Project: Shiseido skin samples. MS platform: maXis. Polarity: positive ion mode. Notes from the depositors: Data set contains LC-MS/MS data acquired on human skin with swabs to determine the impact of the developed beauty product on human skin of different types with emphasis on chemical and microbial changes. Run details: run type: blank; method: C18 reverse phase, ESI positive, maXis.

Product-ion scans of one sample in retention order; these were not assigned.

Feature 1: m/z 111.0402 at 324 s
79.0150 , 312
92.9487 , 309
96.0109 , 514
97.0286 , 999
99.0104 , 797
109.0416 , 140

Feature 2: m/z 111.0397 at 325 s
79.0174 , 283
88.0241 , 999
91.0274 , 449
91.9176 , 24
93.9547 , 153
96.0093 , 214
97.0323 , 209
100.0305 , 173

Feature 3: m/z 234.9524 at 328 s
161.9739 , 398
197.0651 , 259
208.9215 , 183
211.9562 , 217
216.0564 , 180
231.9331 , 256
233.1878 , 314
234.9517 , 999

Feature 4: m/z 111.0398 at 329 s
79.0188 , 113
85.0325 , 62
87.0043 , 244
88.0249 , 999
96.0096 , 230
97.0287 , 283
99.0132 , 504
100.0333 , 703

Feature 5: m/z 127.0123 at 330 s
95.9904 , 166
102.9758 , 796
107.9517 , 777
109.0029 , 980
117.9997 , 176
124.9503 , 703
127.0093 , 999

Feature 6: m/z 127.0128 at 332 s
84.9588 , 715
102.9744 , 930
107.9707 , 599
116.9317 , 584
117.0115 , 223
118.0056 , 776
121.0899 , 453
127.0106 , 999

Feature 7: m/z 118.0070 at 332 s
100.0296 , 910
107.0001 , 999

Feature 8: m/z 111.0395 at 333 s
74.9751 , 140
79.0120 , 389
88.0265 , 999
97.0317 , 335
99.0135 , 567
99.9894 , 92

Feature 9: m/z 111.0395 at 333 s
79.0187 , 167
88.0242 , 999
91.0279 , 71
97.0279 , 146
100.0107 , 29
100.0316 , 240

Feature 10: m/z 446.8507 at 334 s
218.8862 , 453
227.9058 , 460
253.0010 , 305
253.9109 , 386
254.0276 , 345
257.0026 , 197
262.9189 , 650
265.1152 , 312
265.9139 , 267
271.9153 , 427
274.9611 , 394
275.9316 , 320
324.8043 , 487
332.8529 , 487
337.1062 , 252
355.8185 , 208
367.8150 , 371
374.8131 , 260
375.8729 , 323
381.8581 , 308
407.3613 , 264
412.8153 , 264
423.5158 , 330
427.9050 , 267
430.8294 , 405
435.8420 , 460
445.3179 , 293
446.8508 , 999

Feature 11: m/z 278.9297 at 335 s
82.9306 , 283
185.8989 , 592
193.9468 , 707
196.9156 , 97
211.9573 , 999
224.9124 , 584
226.8917 , 689
230.9302 , 769
241.9247 , 610
243.8902 , 186
248.9260 , 389
249.9369 , 681
251.0810 , 610
254.8771 , 743
259.9253 , 610
260.0076 , 389
260.9207 , 663
267.9351 , 619
269.9147 , 318
270.9240 , 982
271.9203 , 575

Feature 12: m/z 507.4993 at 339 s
229.9245 , 267
247.9249 , 168
315.0184 , 185
317.8424 , 162
321.9304 , 154
328.0224 , 140
333.8939 , 199
347.3363 , 189
360.1278 , 242
362.9262 , 135
363.3635 , 201
381.8482 , 164
422.1659 , 127
434.0473 , 170
436.8406 , 197
442.4950 , 189
456.6880 , 125
472.7996 , 242
475.5594 , 133
482.7657 , 259
485.8199 , 164
486.8182 , 199
488.8215 , 129
489.1190 , 168
497.2987 , 146
498.5035 , 490
498.9952 , 191
507.5010 , 999

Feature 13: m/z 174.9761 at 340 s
132.0378 , 95
138.9610 , 165
155.9615 , 140
156.9748 , 203
174.9748 , 999

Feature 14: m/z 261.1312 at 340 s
179.9269 , 55
185.8978 , 20
216.8915 , 114
243.0258 , 79
261.1315 , 999

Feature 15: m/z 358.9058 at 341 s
174.8923 , 325
186.9687 , 71
203.0160 , 353
220.9382 , 258
221.9240 , 472
226.8995 , 349
244.9120 , 456
248.8742 , 389
255.9174 , 91
258.9077 , 341
262.9128 , 234
268.8761 , 210
269.9189 , 408
271.9286 , 999
276.0356 , 254
280.9326 , 428
284.0818 , 317
292.9070 , 266
309.8634 , 408
329.8871 , 365
332.8928 , 428
334.8746 , 266
337.8889 , 721
338.8975 , 119
340.2102 , 278
341.2320 , 210
357.1433 , 246
357.2584 , 420

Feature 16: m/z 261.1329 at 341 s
108.9875 , 80
160.0950 , 55
190.0770 , 18
194.0777 , 68
223.9067 , 80
228.9342 , 101
236.9468 , 41
242.9220 , 50
243.1348 , 80
248.9356 , 78
250.9102 , 62
261.1326 , 999

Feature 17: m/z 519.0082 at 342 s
246.9214 , 246
270.8820 , 123
286.1834 , 123
319.9326 , 160
321.9268 , 98
331.9835 , 117
356.8171 , 126
361.7870 , 122
386.4765 , 108
395.4885 , 128
395.9999 , 138
417.3678 , 92
441.8481 , 116
444.7931 , 90
451.2823 , 97
451.9925 , 224
454.9140 , 99
459.2384 , 88
467.7888 , 86
472.8457 , 112
486.1450 , 111
493.8139 , 143
498.4930 , 615
501.9056 , 106
507.4971 , 999
509.9953 , 95
516.4990 , 97
516.9939 , 142

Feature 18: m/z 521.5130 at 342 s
95.0103 , 108
221.9509 , 124
234.9714 , 194
248.9234 , 120
250.9089 , 109
259.9535 , 139
260.9519 , 158
284.8892 , 178
310.9070 , 121
330.8636 , 108
366.8768 , 168
409.8271 , 159
413.3120 , 131
442.5014 , 133
452.5042 , 176
474.8207 , 140
480.4702 , 166
481.1384 , 140
485.2870 , 131
494.4988 , 112
498.4592 , 144
498.4987 , 298
498.9978 , 111
499.5005 , 136
507.4976 , 999
508.0051 , 219
512.2863 , 117
519.3290 , 122

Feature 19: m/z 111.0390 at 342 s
74.9760 , 286
79.0188 , 999
88.0233 , 306
90.0083 , 249
91.0268 , 576
91.1156 , 49
92.9864 , 260
97.0280 , 813
99.0077 , 355
100.0322 , 341
101.0137 , 94

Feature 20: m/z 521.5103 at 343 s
252.9542 , 111
262.9233 , 100
269.0114 , 107
292.9024 , 117
299.9282 , 138
301.9045 , 141
341.3986 , 144
348.8579 , 110
352.7908 , 157
363.7946 , 104
386.3772 , 231
395.4712 , 163
408.8156 , 126
431.9442 , 114
441.9831 , 126
453.7806 , 96
464.8300 , 133
477.1739 , 157
477.9948 , 113
490.8189 , 103
497.5128 , 97
498.4979 , 358
498.9990 , 110
503.4410 , 97
507.5008 , 999
509.0161 , 123
511.9919 , 154
517.0217 , 116

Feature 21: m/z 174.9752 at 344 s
129.9335 , 23
137.9646 , 155
140.9616 , 136
156.9653 , 311
174.9775 , 999

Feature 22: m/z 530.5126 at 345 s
174.1378 , 438
226.9010 , 600
229.9128 , 284
235.9092 , 403
243.0000 , 269
253.9186 , 450
261.1062 , 324
262.9150 , 726
271.9141 , 292
342.9193 , 344
368.8060 , 316
410.8300 , 316
419.8284 , 344
431.9410 , 308
435.8489 , 466
442.4707 , 328
456.8135 , 292
494.8037 , 498
498.4891 , 999
506.8122 , 395
507.4972 , 505
509.3751 , 320
509.9272 , 375
510.5017 , 288
510.8727 , 363
512.1854 , 288
519.0267 , 336
520.3468 , 387

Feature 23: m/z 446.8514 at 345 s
235.9056 , 999
244.9026 , 447
262.9221 , 850
263.9161 , 537
267.0854 , 373
272.9300 , 408
280.8873 , 413
285.8468 , 537
293.1172 , 313
336.1207 , 333
339.3075 , 388
351.3941 , 383
353.8473 , 373
354.2995 , 293
361.3796 , 254
374.8221 , 348
381.8040 , 323
381.8870 , 363
388.1817 , 313
392.8129 , 611
393.8308 , 919
410.8256 , 477
420.9704 , 288
428.8464 , 875
429.3353 , 447
434.8584 , 343
444.8874 , 378
445.3145 , 298

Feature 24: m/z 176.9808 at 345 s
141.0751 , 637
158.9669 , 999

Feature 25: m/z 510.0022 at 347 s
168.9784 , 47
186.9929 , 45
311.8653 , 57
314.8361 , 42
321.9318 , 82
378.8763 , 75
393.1034 , 60
407.8090 , 42
410.1426 , 54
429.1696 , 54
433.9402 , 79
454.7784 , 46
456.3170 , 48
458.3481 , 65
467.0756 , 47
478.7115 , 44
479.3089 , 47
480.8025 , 65
484.8449 , 44
494.8267 , 44
498.4981 , 421
500.4805 , 57
504.0520 , 65
507.4975 , 999
507.8194 , 111
507.9921 , 150
508.1082 , 43
510.0005 , 64

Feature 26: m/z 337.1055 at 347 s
243.8583 , 237
256.9056 , 271
264.8620 , 139
288.8966 , 535
297.8945 , 423
300.9216 , 203
308.8994 , 234
310.9068 , 237
320.8958 , 325
324.2226 , 234
326.2456 , 132
327.8842 , 220
329.9281 , 247
335.0139 , 230
337.1017 , 999

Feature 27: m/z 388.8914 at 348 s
262.9154 , 298
271.9084 , 197
294.8988 , 261
310.8958 , 313
311.9163 , 243
313.8139 , 222
314.8378 , 510
315.8436 , 249
316.8391 , 389
326.9287 , 237
329.8339 , 225
329.8738 , 258
332.8563 , 443
334.8605 , 210
340.8929 , 225
345.6597 , 255
345.9008 , 334
350.8808 , 225
352.8861 , 325
353.8672 , 404
357.8603 , 279
362.3728 , 361
364.1972 , 313
368.8774 , 981
370.8758 , 228
371.8816 , 225
386.8906 , 352
388.8886 , 999

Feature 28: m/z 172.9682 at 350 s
117.9626 , 999
152.9338 , 517
156.9692 , 982

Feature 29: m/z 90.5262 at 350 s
79.0189 , 999
88.0253 , 837

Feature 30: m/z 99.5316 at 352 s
79.0155 , 93
80.0177 , 159
82.0903 , 22
88.0225 , 999
88.9574 , 34
96.0091 , 188
97.0282 , 360

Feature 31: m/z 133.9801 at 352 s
115.9650 , 804
116.9677 , 823
124.9739 , 760
133.9790 , 999

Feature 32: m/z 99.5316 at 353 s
79.0195 , 559
88.0236 , 818
97.0291 , 999

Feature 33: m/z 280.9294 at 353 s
110.1018 , 524
185.9044 , 322
193.9432 , 370
202.9557 , 487
212.9578 , 487
216.8816 , 222
220.9385 , 250
221.9115 , 117
222.9178 , 201
224.8930 , 500
232.9287 , 367
242.9444 , 451
249.9627 , 44
251.0855 , 44
254.1562 , 367
258.9078 , 258
260.9137 , 999
263.0451 , 367
266.9474 , 234
269.9168 , 101
270.9163 , 395
273.2504 , 109
273.8777 , 290
278.9381 , 419

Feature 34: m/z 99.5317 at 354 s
79.0169 , 972
88.0236 , 574
97.0283 , 999

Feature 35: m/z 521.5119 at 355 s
229.9237 , 293
274.8878 , 362
292.8999 , 221
310.9214 , 213
329.3939 , 266
354.2803 , 232
360.9195 , 253
387.8805 , 221
402.8546 , 208
404.4857 , 466
407.8216 , 200
416.9645 , 269
420.7500 , 288
447.8168 , 264
451.4938 , 440
458.7045 , 269
460.5003 , 253
460.7995 , 221
463.8015 , 242
484.8077 , 200
489.5966 , 264
498.4894 , 999
499.0053 , 597
507.4925 , 717
508.0029 , 666
508.5147 , 298
516.5078 , 333
518.5026 , 205

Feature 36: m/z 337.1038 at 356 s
235.8780 , 87
243.8615 , 111
263.8847 , 73
272.8845 , 163
274.9126 , 123
280.8888 , 75
281.8875 , 178
291.8620 , 99
292.8589 , 70
292.8936 , 119
297.3420 , 72
308.9229 , 95
319.0311 , 108
320.9097 , 106
327.0318 , 73
335.1818 , 102
337.1041 , 999

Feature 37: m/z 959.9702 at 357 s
230.9885 , 41
451.7843 , 16
470.4732 , 16
645.2063 , 91
723.6882 , 48
727.4821 , 48
752.1671 , 87
755.3706 , 93
770.6724 , 54
778.3254 , 153
778.5190 , 14
803.1196 , 32
848.7128 , 28
855.7310 , 63
862.5834 , 81
865.3418 , 48
885.0751 , 49
890.5208 , 54
932.8498 , 58
943.4088 , 14
948.7719 , 20
958.0236 , 100
959.9637 , 999

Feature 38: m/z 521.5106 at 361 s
196.9091 , 214
223.9411 , 284
247.9428 , 259
249.0041 , 216
253.9124 , 237
256.8660 , 183
266.8873 , 277
283.9043 , 233
292.9037 , 228
318.0952 , 219
321.9349 , 237
339.9890 , 226
340.9288 , 242
371.8391 , 317
404.4937 , 207
422.8389 , 315
458.7393 , 205
465.8177 , 205
466.2620 , 247
472.7972 , 245
498.4916 , 999
499.0092 , 245
499.4903 , 219
499.9888 , 221
507.5038 , 632
507.5481 , 240
507.6544 , 245
519.0165 , 240

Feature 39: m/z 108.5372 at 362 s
89.9631 , 346
90.5262 , 248
94.8613 , 319
97.5117 , 281
98.5113 , 999
99.5340 , 745
102.2083 , 201
108.5336 , 337

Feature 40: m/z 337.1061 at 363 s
229.1071 , 999
250.0033 , 470
254.8770 , 604
274.8921 , 814
280.8966 , 864
284.8499 , 923
285.3548 , 453
290.8952 , 504
294.9315 , 579
297.8944 , 688
308.9396 , 193
311.8783 , 462
318.9283 , 361
320.9048 , 537
335.2054 , 504

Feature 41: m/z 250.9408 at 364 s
111.1161 , 262
158.9489 , 174
183.8945 , 300
211.9535 , 245
214.9169 , 212
216.9440 , 171
230.9348 , 380
232.9269 , 477
234.9420 , 530
235.1698 , 192
236.9431 , 389
239.9400 , 304
248.9467 , 268
250.9378 , 999

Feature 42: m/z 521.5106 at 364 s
95.0833 , 122
99.9846 , 117
247.9381 , 102
301.9163 , 158
314.8799 , 141
322.8346 , 121
322.8867 , 160
332.8881 , 101
349.9000 , 180
366.9103 , 122
368.8800 , 120
397.4811 , 114
433.9313 , 126
434.8371 , 135
445.7930 , 126
453.9576 , 136
484.7950 , 127
490.4733 , 95
498.4962 , 424
498.6677 , 155
499.1018 , 119
503.7369 , 140
506.8187 , 233
507.4989 , 999
508.0027 , 149
508.0269 , 198
511.0110 , 185
519.0192 , 136

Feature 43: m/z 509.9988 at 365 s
175.9867 , 135
250.1261 , 115
268.9321 , 196
329.1207 , 161
331.9738 , 148
404.4931 , 180
442.3190 , 115
446.3043 , 111
447.2551 , 159
451.8192 , 111
451.9447 , 154
461.8075 , 148
466.8200 , 146
470.7939 , 187
473.7866 , 111
485.1265 , 163
487.3329 , 260
488.8228 , 148
490.8053 , 117
493.0051 , 158
498.5086 , 248
498.5229 , 300
498.9910 , 317
499.9836 , 172
503.5068 , 130
505.8821 , 119
507.4954 , 999
508.0054 , 182

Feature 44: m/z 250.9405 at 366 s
96.9965 , 175
127.0619 , 29
127.1615 , 36
131.9626 , 40
157.9265 , 112
158.9268 , 273
161.0691 , 40
184.0826 , 34
185.9060 , 224
190.9686 , 186
196.9376 , 229
198.9345 , 139
202.9506 , 242
204.9316 , 150
212.9164 , 157
214.9135 , 300
216.9359 , 184
228.9582 , 202
230.9260 , 96
232.9351 , 237
234.9483 , 381
237.9341 , 184
240.1482 , 58
240.2349 , 38
244.9640 , 211
249.1836 , 121
250.9391 , 999

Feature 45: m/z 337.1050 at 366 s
167.1261 , 42
256.9928 , 45
262.8674 , 38
272.8976 , 231
290.8981 , 94
292.8914 , 265
297.8932 , 248
318.8817 , 135
319.2186 , 312
328.8668 , 194
329.8837 , 288
335.2300 , 158
335.2901 , 241
337.1071 , 999

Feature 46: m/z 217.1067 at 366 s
156.9615 , 349
157.0480 , 120
200.9356 , 53
208.9313 , 390
217.1058 , 999

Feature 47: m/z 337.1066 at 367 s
252.8783 , 248
253.8832 , 40
276.3434 , 142
277.0916 , 160
292.9199 , 162
306.9082 , 168
307.9090 , 179
309.0413 , 146
309.8962 , 124
310.9123 , 129
318.9824 , 47
321.3901 , 117
334.9209 , 51
337.1039 , 999

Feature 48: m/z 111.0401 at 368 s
79.0172 , 66
88.0220 , 999
91.0290 , 516
96.0096 , 369
97.0279 , 521
100.0326 , 488
108.1268 , 90
109.0382 , 549

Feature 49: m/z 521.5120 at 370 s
247.9343 , 140
266.8449 , 179
300.8970 , 155
304.3280 , 149
305.8364 , 157
319.9302 , 132
349.8717 , 168
396.0033 , 139
396.8542 , 129
400.3374 , 155
404.9882 , 132
423.0159 , 149
426.8481 , 140
427.8409 , 131
435.8441 , 266
442.9816 , 140
453.9901 , 140
474.8340 , 155
498.4955 , 445
498.9871 , 131
503.8185 , 161
507.4991 , 999
507.9194 , 132
508.0068 , 618
510.7907 , 145
511.0113 , 139
516.4916 , 223
517.0161 , 186

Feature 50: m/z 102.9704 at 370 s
79.0192 , 229
84.9612 , 999
88.0216 , 512
97.0268 , 430

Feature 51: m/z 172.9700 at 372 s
133.9807 , 999
134.9774 , 519
142.9832 , 923
143.9967 , 587
154.1206 , 603
163.9619 , 214
